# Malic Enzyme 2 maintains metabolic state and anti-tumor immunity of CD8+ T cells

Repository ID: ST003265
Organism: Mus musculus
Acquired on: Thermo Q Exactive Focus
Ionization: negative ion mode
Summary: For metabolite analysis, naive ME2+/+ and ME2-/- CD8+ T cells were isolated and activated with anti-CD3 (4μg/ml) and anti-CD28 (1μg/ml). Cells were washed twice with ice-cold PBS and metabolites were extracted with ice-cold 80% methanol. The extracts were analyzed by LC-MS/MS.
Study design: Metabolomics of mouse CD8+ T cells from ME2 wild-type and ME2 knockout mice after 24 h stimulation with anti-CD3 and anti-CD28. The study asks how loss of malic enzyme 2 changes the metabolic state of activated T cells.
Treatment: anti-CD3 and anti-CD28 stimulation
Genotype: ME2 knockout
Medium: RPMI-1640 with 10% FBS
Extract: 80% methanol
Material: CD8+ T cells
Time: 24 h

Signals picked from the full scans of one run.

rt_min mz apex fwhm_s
14.71 341.974 2.0e6 7
14.71 505.897 1.1e6 6
14.71 527.879 1.0e6 6
14.71 652.949 8.7e5 21
14.71 176.984 7.3e5 22
14.71 529.945 6.7e5 8
14.71 590.968 4.2e5 8
14.73 631.948 1.9e6 7
14.73 447.996 1.4e6 6
14.73 363.956 1.3e6 6
14.73 393.988 1.2e6 7
14.73 795.955 1.1e6 9
14.73 281.953 1.1e6 6
14.73 644.934 1.0e6 8
14.73 445.960 9.1e5 5
14.73 691.885 7.2e5 6
14.73 612.976 5.5e5 6
14.73 423.894 5.2e5 5
14.73 232.966 4.8e5 13
14.75 618.937 2.0e6 19
14.75 672.945 1.9e6 21
14.75 818.020 1.7e6 7
14.75 529.999 1.6e6 7
14.75 612.003 1.6e6 7
14.75 590.942 1.3e6 20
14.75 820.921 1.3e6 15
14.75 248.997 1.2e6 38
14.75 938.901 1.2e6 9
14.75 782.943 1.1e6 21
14.75 694.006 1.1e6 10
14.75 817.936 1.0e6 7
14.75 208.000 9.9e5 6
14.75 141.009 9.8e5 33
14.75 116.973 9.4e5 47
14.75 610.930 9.2e5 12
14.75 611.948 9.0e5 15
14.75 557.995 8.9e5 7
14.75 767.938 8.1e5 9
14.75 475.991 7.6e5 7
14.75 428.981 7.5e5 5
14.75 759.977 7.4e5 6
14.75 141.061 6.7e5 9
14.75 796.876 6.5e5 11
14.75 656.915 6.1e5 15
14.75 70.328 5.8e5 20
14.75 622.464 4.4e5 8
14.75 79.440 4.1e5 14
14.77 582.969 1.3e6 28
14.77 738.917 1.1e6 11
14.77 734.952 8.9e5 20
14.77 570.946 8.6e5 8
14.77 726.937 8.3e5 7
14.77 676.953 7.8e5 9
14.77 696.466 7.2e5 5
14.77 899.944 6.8e5 17
14.77 674.456 6.6e5 9
14.77 942.916 4.8e5 9
14.77 269.946 3.8e5 13
14.79 673.954 1.7e6 17
14.79 791.942 8.6e5 13
14.79 900.023 8.5e5 7
14.79 864.947 7.8e5 17
14.79 624.471 6.4e5 6
14.79 841.981 5.6e5 7
14.79 603.932 5.1e5 12
14.79 561.982 4.7e5 9
14.80 836.952 2.0e6 17
14.80 387.009 1.1e6 20
14.80 715.457 9.8e5 6
14.80 584.943 8.7e5 11
14.80 625.944 8.2e5 16
14.80 739.461 7.3e5 26
14.80 635.950 5.9e5 12
14.80 662.961 5.8e5 12
14.80 616.962 4.7e5 9
14.80 809.442 4.1e5 9
14.82 754.949 2.1e6 22
14.82 700.940 1.4e6 21
14.82 808.940 8.9e5 17
14.82 276.992 8.8e5 24
14.82 649.948 7.8e5 10
14.82 842.975 7.5e5 29
14.82 530.972 6.9e5 15
14.82 375.016 4.9e5 16
14.82 666.947 4.8e5 13
14.82 766.491 4.7e5 11
14.84 738.959 2.2e6 20
14.84 664.972 2.1e6 18
14.84 633.956 1.7e6 23
14.84 623.970 1.6e6 9
14.84 562.972 1.5e6 18
14.84 611.975 1.4e6 24
14.84 902.924 1.1e6 30
14.84 143.992 1.0e6 19
14.84 702.971 1.0e6 8
14.84 772.953 9.9e5 15
14.84 784.975 9.7e5 37
14.84 693.950 9.3e5 13
14.84 440.999 8.9e5 38
14.84 637.968 8.9e5 17
14.84 661.970 8.2e5 9
14.84 873.945 7.7e5 11
14.84 609.962 7.3e5 7
14.84 594.991 7.1e5 9
14.84 860.913 6.7e5 12
14.84 821.464 6.6e5 9
14.86 463.013 2.2e6 31
14.86 381.010 2.2e6 24
14.86 505.990 1.8e6 8
14.86 545.016 1.7e6 8
14.86 713.956 1.7e6 16
14.86 358.996 1.2e6 23
14.86 314.969 1.1e6 20
14.86 817.945 1.0e6 10
14.86 678.969 8.9e5 24
14.86 684.488 8.5e5 14
14.86 725.490 8.1e5 13
14.86 218.007 6.9e5 18
14.86 672.972 6.0e5 7
14.86 373.003 5.7e5 22
14.88 495.007 1.6e6 37
14.88 735.943 1.5e6 6
14.88 656.957 1.4e6 15
14.88 596.955 1.2e6 24
14.88 615.954 1.1e6 15
14.88 743.974 9.9e5 16
14.88 780.462 8.8e5 16
14.88 698.459 7.4e5 22
14.88 600.971 7.3e5 16
14.88 961.969 6.9e5 17
14.88 791.026 5.7e5 18
14.88 572.475 5.3e5 6
14.88 948.036 5.1e5 9
14.88 284.268 4.7e5 9
14.90 374.014 2.1e6 43
14.90 697.958 1.8e6 12
14.90 837.958 1.2e6 31
14.90 943.967 1.2e6 9
14.90 705.973 1.1e6 18
14.90 695.480 9.6e5 6
14.90 157.124 7.5e5 223
14.90 883.977 5.9e5 7
14.90 628.981 5.7e5 10
14.90 286.974 5.5e5 25
14.90 96.757 5.1e5 10
14.90 691.492 5.0e5 6
14.92 820.964 1.9e6 19
14.92 861.964 1.9e6 21
14.92 918.955 1.5e6 28
14.92 686.478 1.4e6 16
14.92 809.483 1.3e6 16
14.92 403.001 1.2e6 21
14.92 850.484 9.7e5 24
14.92 469.047 8.7e5 5
14.92 709.023 7.6e5 34
14.92 643.985 7.2e5 32
14.92 690.950 6.4e5 18
14.92 746.975 6.2e5 23
14.92 728.023 5.5e5 16
14.92 830.951 5.0e5 13
14.92 797.068 4.7e5 10
14.94 890.984 1.6e6 23
14.94 604.476 8.6e5 25
14.94 141.006 7.1e5 16
14.94 638.469 6.0e5 9
14.94 511.027 6.0e5 10
14.94 756.983 4.8e5 7
14.94 621.026 4.1e5 9
14.96 931.985 1.8e6 29
14.96 719.970 1.0e6 21
14.96 862.466 9.4e5 17
14.96 82.004 7.5e5 37
14.96 674.495 6.4e5 13
14.98 714.998 2.0e6 32
14.98 849.983 1.8e6 36
14.98 779.961 1.8e6 24
14.98 510.072 1.7e6 14
14.98 469.049 1.1e6 29
14.98 891.485 8.5e5 34
14.98 429.024 7.4e5 32
14.98 825.977 7.3e5 18
14.98 729.976 7.1e5 17
14.98 813.017 6.5e5 18
14.98 304.950 5.3e5 31
15.00 225.024 1.8e6 33
15.00 592.075 1.8e6 13
15.00 731.993 1.6e6 26
15.00 242.080 1.6e6 9
15.00 674.078 1.3e6 15
15.00 760.972 1.2e6 19
15.00 797.544 9.3e5 16
15.00 789.991 7.3e5 9
15.00 96.757 5.8e5 8
15.00 76.256 5.7e5 16
15.00 386.922 5.3e5 36
15.01 168.043 2.2e6 11
15.01 884.018 1.5e6 25
15.01 838.502 1.5e6 11
15.01 803.963 1.3e6 21
15.01 526.926 1.2e6 11
